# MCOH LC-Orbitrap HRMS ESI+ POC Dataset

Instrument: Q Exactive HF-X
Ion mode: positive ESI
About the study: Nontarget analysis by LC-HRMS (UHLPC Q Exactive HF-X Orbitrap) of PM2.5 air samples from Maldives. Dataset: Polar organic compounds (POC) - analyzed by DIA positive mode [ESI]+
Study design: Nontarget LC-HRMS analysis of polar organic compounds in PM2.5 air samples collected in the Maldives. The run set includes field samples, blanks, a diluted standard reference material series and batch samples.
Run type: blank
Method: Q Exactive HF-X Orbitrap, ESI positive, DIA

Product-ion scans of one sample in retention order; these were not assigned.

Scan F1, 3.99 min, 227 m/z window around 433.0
**medium, 10-40%** 57.070 100.116 143.016 337.212
**strong, 40-100%** 55.055 59.061 98.988 172.116 210.149 228.160

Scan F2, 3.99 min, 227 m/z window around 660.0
**strong, 40-100%** 59.061 73.047 80.955 91.059 91.063 100.116 112.896 182.154 237.079 599.402

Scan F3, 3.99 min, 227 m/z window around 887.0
**medium, 10-40%** 73.047 167.056 325.113
**strong, 40-100%** 80.955 85.035 91.063 96.925 112.896 114.893 145.050

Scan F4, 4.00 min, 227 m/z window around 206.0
**medium, 10-40%** 53.039 59.061 95.053 116.986
**strong, 40-100%** 55.055 62.929 64.927 81.041 98.979 100.116

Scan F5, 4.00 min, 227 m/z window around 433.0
**medium, 10-40%** 100.116 143.016 337.212 395.215
**strong, 40-100%** 55.055 59.061 98.988 172.116 210.149 228.160

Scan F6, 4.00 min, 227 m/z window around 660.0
**medium, 10-40%** 73.047 91.059
**strong, 40-100%** 59.061 80.955 91.063 100.116 112.896 182.154 237.079 599.401

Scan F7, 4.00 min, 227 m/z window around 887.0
**medium, 10-40%** 73.047 85.035 91.063 114.893 145.050 167.056 299.061
**strong, 40-100%** 80.955 96.925 112.896

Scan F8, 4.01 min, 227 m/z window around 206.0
**medium, 10-40%** 53.039 59.061 71.049 95.054
**strong, 40-100%** 55.055 62.929 64.927 81.041 98.979 100.116

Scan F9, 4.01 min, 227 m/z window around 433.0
**medium, 10-40%** 57.070 100.116 337.212 395.215
**strong, 40-100%** 55.055 59.061 98.988 172.116 210.149 228.160

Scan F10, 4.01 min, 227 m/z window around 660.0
**medium, 10-40%** 73.047 147.003 371.101
**strong, 40-100%** 80.955 91.063 100.115 112.896 182.154 237.079 599.402

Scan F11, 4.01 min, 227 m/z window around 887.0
**medium, 10-40%** 73.047 85.035 91.063 96.925 114.893 145.050 167.056 299.062
**strong, 40-100%** 80.955 112.896

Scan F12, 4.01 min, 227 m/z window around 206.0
**medium, 10-40%** 53.039 69.070 81.041 116.986
**strong, 40-100%** 55.055 59.061 62.929 64.927 98.979 100.116
